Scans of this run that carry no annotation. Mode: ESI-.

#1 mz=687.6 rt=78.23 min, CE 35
641.5	100
642.6	23

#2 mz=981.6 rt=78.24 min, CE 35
657.0	11
935.1	100
936.2	4

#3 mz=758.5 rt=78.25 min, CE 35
701.5	2
712.3	100
713.3	5

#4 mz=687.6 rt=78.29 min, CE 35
641.5	100
642.6	27

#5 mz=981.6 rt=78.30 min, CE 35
657.1	6
934.4	4
935.0	100

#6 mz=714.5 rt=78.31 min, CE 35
255.3	45
256.2	4
277.3	46
278.2	8
279.2	100
280.1	17
452.2	26
453.2	5
461.4	5
532.4	38
533.5	29
550.4	21
551.5	5
699.6	14

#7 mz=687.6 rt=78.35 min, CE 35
641.5	100
642.5	23

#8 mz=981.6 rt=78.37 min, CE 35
657.0	8
935.1	100
936.1	6

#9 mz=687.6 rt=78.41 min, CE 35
641.5	100
642.5	24

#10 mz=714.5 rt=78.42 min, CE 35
255.1	49
256.4	6
277.2	61
278.1	10
279.3	100
280.3	11
451.7	6
452.3	21
453.2	9
532.4	33
533.5	10
550.4	19
551.5	8
699.5	11

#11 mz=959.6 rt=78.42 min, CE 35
635.1	6
657.1	4
913.1	100

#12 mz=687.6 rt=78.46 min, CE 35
641.5	100
642.6	23

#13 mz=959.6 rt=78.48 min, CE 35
635.1	4
657.1	3
913.1	100
913.9	2

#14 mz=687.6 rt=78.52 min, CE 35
641.5	100
642.5	22

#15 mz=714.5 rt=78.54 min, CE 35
255.2	55
256.3	6
277.3	46
278.1	6
279.2	100
280.3	13
452.2	22
461.3	5
532.4	17
533.6	9
550.4	7
551.4	6
669.6	5
699.6	10

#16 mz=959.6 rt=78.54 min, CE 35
635.1	3
657.1	3
913.2	100

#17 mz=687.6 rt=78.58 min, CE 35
641.5	100
642.6	24

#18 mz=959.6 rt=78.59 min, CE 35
379.2	2
635.1	4
657.0	5
913.1	100
914.4	2

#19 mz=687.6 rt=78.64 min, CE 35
641.5	100
642.6	22

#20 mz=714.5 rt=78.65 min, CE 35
255.2	37
256.2	7
277.2	66
278.3	14
279.2	100
280.2	16
452.2	17
453.0	7
461.2	7
476.3	4
532.4	10
533.3	8
550.3	7
699.3	7

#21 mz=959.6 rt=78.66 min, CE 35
379.3	2
634.9	3
657.1	7
900.3	3
912.6	33
913.2	100

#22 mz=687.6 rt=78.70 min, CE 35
641.5	100
642.5	23

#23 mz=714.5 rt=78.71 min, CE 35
255.3	51
256.2	4
277.2	59
278.2	14
279.3	100
280.2	12
452.1	27
459.0	3
461.3	4
532.4	12
551.2	5
667.5	3
669.6	5
699.5	22

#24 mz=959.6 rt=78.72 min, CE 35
635.0	5
656.9	2
716.2	3
912.5	8
913.2	100

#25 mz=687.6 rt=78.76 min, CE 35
641.5	100
642.5	27

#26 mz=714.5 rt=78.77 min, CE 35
255.2	40
256.2	9
277.1	55
278.1	8
279.2	100
280.2	10
452.2	17
453.3	5
461.3	4
532.3	10
533.5	2
550.4	7
667.5	2
699.6	10

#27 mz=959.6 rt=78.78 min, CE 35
635.1	5
657.0	3
912.0	3
913.1	100

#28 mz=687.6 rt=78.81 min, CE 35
641.5	100
642.5	23

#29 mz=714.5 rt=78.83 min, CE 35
255.3	55
256.4	7
277.2	58
278.2	15
279.3	100
280.3	15
452.1	32
453.2	5
461.2	6
526.9	3
550.2	7
667.3	4
669.3	5
699.5	15

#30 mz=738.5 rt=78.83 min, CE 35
278.6	9
279.3	100
280.2	10
281.3	4
415.1	2
476.3	20
477.3	3
617.2	2
669.3	14
670.2	3
671.1	2

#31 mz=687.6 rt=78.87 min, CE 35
641.5	100
642.5	22

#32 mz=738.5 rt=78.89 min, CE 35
279.2	100
280.2	17
281.2	5
459.4	3
476.2	13
486.1	2

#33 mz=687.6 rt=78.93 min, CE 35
641.5	100
642.6	26

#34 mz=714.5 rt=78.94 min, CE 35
255.3	48
256.2	8
275.3	2
277.2	58
278.4	19
279.2	100
280.3	12
452.2	38
453.1	7
461.5	5
551.5	4
668.2	4
669.4	7
699.5	11

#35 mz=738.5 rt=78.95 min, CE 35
279.1	100
280.3	10
475.4	2
476.3	16
669.0	4
707.9	3

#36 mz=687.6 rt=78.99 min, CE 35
641.5	100
642.5	27

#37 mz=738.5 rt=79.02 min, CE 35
279.2	100
280.4	13
459.3	2
476.1	12
477.2	4
670.9	4

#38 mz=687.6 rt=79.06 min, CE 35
641.5	100
642.5	27

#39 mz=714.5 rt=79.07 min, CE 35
255.2	42
256.4	5
277.2	67
278.2	12
279.2	100
280.2	14
434.2	6
452.2	26
453.3	3
461.3	9
476.3	3
533.4	5
669.4	2
699.7	18

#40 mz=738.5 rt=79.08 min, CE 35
277.3	4
279.1	100
280.3	15
281.2	3
476.1	10
477.4	2
669.2	5

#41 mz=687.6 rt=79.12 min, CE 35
641.5	100
642.6	19

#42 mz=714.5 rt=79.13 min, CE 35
255.2	34
256.3	5
277.2	61
279.1	100
280.3	20
434.1	2
452.3	21
453.4	4
461.4	3
533.3	2
614.3	2
666.9	2
669.4	5
699.6	9

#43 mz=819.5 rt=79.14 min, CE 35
277.3	100
278.1	4
513.1	20
514.1	5
537.2	17
555.6	4
561.2	35
562.3	14
563.4	31
751.2	6
752.3	6
773.0	72
774.2	17
819.4	5

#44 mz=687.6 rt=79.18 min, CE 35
641.5	100
642.5	25

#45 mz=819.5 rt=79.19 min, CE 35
277.2	100
278.3	8
495.1	7
513.1	19
514.0	3
537.2	20
561.1	21
562.0	9
562.9	6
563.5	9
564.4	6
750.2	2
772.9	66
774.2	10

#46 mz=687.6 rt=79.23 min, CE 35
641.5	100
642.5	26

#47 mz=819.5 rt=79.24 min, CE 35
277.1	100
278.3	7
513.0	13
514.0	2
537.2	9
538.3	2
561.3	21
563.1	22
564.1	2
772.9	61
774.0	13

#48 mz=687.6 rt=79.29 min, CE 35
641.5	100
642.6	20

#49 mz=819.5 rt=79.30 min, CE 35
277.1	100
278.2	4
494.8	2
513.0	21
514.0	5
537.2	6
561.3	11
562.2	4
563.2	8
564.2	3
772.4	4
773.0	47
774.1	13

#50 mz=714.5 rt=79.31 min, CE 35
255.3	54
256.2	11
277.2	66
278.6	21
279.3	100
280.2	13
452.2	25
453.2	6
461.4	9
474.1	5
667.0	7
668.2	4
669.6	7
699.5	12

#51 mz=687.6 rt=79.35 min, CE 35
641.5	100
642.6	22

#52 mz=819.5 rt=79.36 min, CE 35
277.3	100
278.2	6
512.9	19
513.7	3
537.1	7
538.2	3
561.2	12
562.4	5
563.4	8
750.3	3
772.3	6
773.0	63
774.0	13
819.3	2

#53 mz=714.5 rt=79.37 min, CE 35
255.2	51
256.4	9
277.1	65
278.1	6
279.3	100
280.3	20
434.3	5
452.3	26
453.2	6
461.5	5
667.2	7
668.2	7
669.6	5
699.4	19

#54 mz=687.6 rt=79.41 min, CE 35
641.5	100
642.6	25

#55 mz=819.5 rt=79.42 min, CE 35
277.2	100
278.3	4
494.9	3
513.0	19
514.0	3
537.2	4
561.2	11
562.3	3
563.3	5
772.9	60
774.0	11

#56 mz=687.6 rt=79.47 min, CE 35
641.5	100
642.6	25

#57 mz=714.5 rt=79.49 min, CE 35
255.2	64
256.3	11
277.1	64
278.2	15
279.3	100
280.3	14
435.3	2
452.2	29
453.5	2
461.3	8
667.2	3
668.6	4
669.5	6
699.5	18

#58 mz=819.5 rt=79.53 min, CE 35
277.1	100
278.2	7
512.9	23
513.9	3
561.3	3
563.2	3
772.9	64
774.0	7

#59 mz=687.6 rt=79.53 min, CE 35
641.5	100
642.5	22

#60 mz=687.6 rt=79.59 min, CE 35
641.5	100
642.7	25

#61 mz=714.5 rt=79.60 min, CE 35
255.3	48
256.2	7
277.2	71
278.2	5
279.2	100
280.3	17
452.2	23
453.3	4
461.3	7
476.0	3
615.4	2
668.2	2
669.5	7
699.6	11

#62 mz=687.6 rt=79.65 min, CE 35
641.5	100
642.5	21

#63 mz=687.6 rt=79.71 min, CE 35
641.5	100
642.6	27

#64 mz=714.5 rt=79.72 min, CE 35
255.2	52
256.3	8
277.3	58
278.1	11
279.2	100
280.1	9
434.1	3
452.2	25
461.2	8
476.3	3
666.9	6
667.7	3
669.7	3
699.6	17

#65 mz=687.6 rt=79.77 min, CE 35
641.5	100
642.5	23

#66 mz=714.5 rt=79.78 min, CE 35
255.2	33
256.3	3
277.2	51
278.2	6
279.2	100
280.2	14
452.2	37
453.3	3
461.3	6
476.0	2
667.1	4
669.7	6
697.6	3
699.4	6

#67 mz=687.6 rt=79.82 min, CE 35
641.5	100
642.5	25

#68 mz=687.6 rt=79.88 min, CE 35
641.5	100
642.5	22

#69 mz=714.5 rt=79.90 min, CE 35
255.3	59
256.5	5
277.2	71
278.4	25
279.2	100
280.2	17
452.3	39
453.2	13
461.2	6
645.1	3
667.1	6
669.6	3
697.5	2
699.5	18

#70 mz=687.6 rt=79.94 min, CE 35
641.5	100
642.5	23

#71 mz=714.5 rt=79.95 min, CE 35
255.1	42
256.2	11
277.1	58
278.2	12
279.2	100
280.2	19
434.0	3
450.7	4
452.2	29
453.2	4
461.1	9
667.1	5
669.7	6
699.5	15

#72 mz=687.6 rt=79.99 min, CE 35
641.5	100
642.5	27

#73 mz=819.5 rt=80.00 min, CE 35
277.1	100
278.2	9
512.9	17
537.2	2
561.2	4
563.3	7
772.9	60
773.9	12
819.7	2

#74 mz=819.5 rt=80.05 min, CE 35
277.1	100
278.1	6
476.0	6
509.2	4
512.6	6
513.3	8
562.1	4
563.3	12
627.9	9
639.6	7
773.0	51
774.0	21
795.8	6
800.7	10

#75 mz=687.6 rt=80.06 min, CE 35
495.1	4
606.4	4
617.6	2
636.5	2
641.5	100
642.5	49
646.6	2
668.4	4

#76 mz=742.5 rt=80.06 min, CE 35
281.2	38
282.2	9
478.3	5
479.3	2
591.0	3
594.6	3
694.8	3
697.4	100
698.5	37
699.6	13
712.9	2
717.2	5
718.4	12
720.1	2

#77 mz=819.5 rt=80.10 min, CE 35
277.3	100
278.3	9
513.0	12
537.4	10
671.9	9
727.6	11
738.5	12
752.2	12
773.0	55
773.8	21
774.6	20
775.8	9
800.2	10
809.3	9

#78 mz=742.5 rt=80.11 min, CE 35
281.2	37
282.3	7
460.4	3
463.0	3
478.4	8
520.9	4
634.4	3
694.3	2
695.2	4
696.9	21
697.5	100
698.5	62
699.5	22
723.3	6

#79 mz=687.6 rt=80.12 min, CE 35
365.7	10
464.7	12
539.7	14
540.8	55
541.7	13
617.8	13
639.9	11
641.5	100
642.1	50
642.8	79
643.8	17
667.9	22
669.5	20
687.4	12

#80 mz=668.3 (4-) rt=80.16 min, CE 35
262.0	100
360.2	19
401.9	34
404.0	46
405.2	38
446.9	64
447.8	33
464.8	67
465.7	29
610.0	19
621.5	17
627.3	34
650.6	29
684.0	20

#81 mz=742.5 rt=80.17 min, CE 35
281.2	63
282.2	16
462.3	2
478.1	2
589.6	4
653.9	4
658.6	2
663.6	3
673.0	4
697.4	100
698.5	40
699.5	19
713.5	2
724.0	3

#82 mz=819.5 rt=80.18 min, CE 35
277.3	100
512.6	26
540.2	64
561.1	93
562.9	56
582.1	68
730.8	44
758.1	45
773.3	89
774.3	90
783.3	33
785.5	34
797.6	99
800.0	38

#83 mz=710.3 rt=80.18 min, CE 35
261.9	10
321.7	29
465.2	13
466.2	9
507.0	100
524.8	36
608.0	31
637.3	9
647.4	10
651.7	15
653.9	9
663.8	9
673.8	9
682.3	11

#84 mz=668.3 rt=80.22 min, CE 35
244.1	14
262.1	41
402.3	15
403.9	25
405.0	18
406.0	16
407.0	19
447.0	100
448.1	23
465.0	68
623.0	17
625.9	29
627.3	15
648.9	15

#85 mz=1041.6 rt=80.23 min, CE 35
404.2	7
631.3	80
636.1	6
717.9	5
798.7	3
821.6	11
857.3	100
905.3	3
951.5	3
982.0	4
993.2	5
996.8	6
1005.3	6
1016.5	7

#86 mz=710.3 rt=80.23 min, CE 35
262.0	16
321.9	28
465.1	42
489.9	13
493.3	8
506.8	100
524.7	61
608.5	18
609.3	18
652.9	11
663.7	9
665.1	11
686.2	10
691.9	7

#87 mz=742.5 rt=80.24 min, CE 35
281.3	100
282.3	17
478.4	14
494.2	8
554.4	6
633.1	13
675.8	7
689.0	13
694.6	19
696.8	29
697.5	69
698.6	47
699.5	9
715.2	7

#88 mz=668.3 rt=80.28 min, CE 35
202.1	16
262.0	98
304.0	13
387.0	8
402.0	9
405.1	39
447.1	100
448.1	19
465.0	35
466.0	11
477.6	9
478.8	11
626.1	16
649.1	11

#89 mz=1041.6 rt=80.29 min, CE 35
545.3	10
587.6	2
592.6	2
631.2	100
789.8	3
857.2	85
893.9	3
952.1	3
972.2	4
983.3	6
996.5	4
1013.5	3
1018.5	4
1023.9	4

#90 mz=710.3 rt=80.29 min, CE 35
262.0	6
322.0	38
422.8	13
465.1	56
465.9	6
507.0	100
524.7	46
608.2	29
609.3	6
624.4	5
625.7	6
652.7	5
653.8	7
662.7	6

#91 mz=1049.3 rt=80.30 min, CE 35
423.0	5
465.2	13
524.8	13
608.1	7
660.9	5
668.2	71
669.3	6
709.9	100
711.1	15
727.8	18
826.8	8
829.0	9
969.0	7
1002.7	9
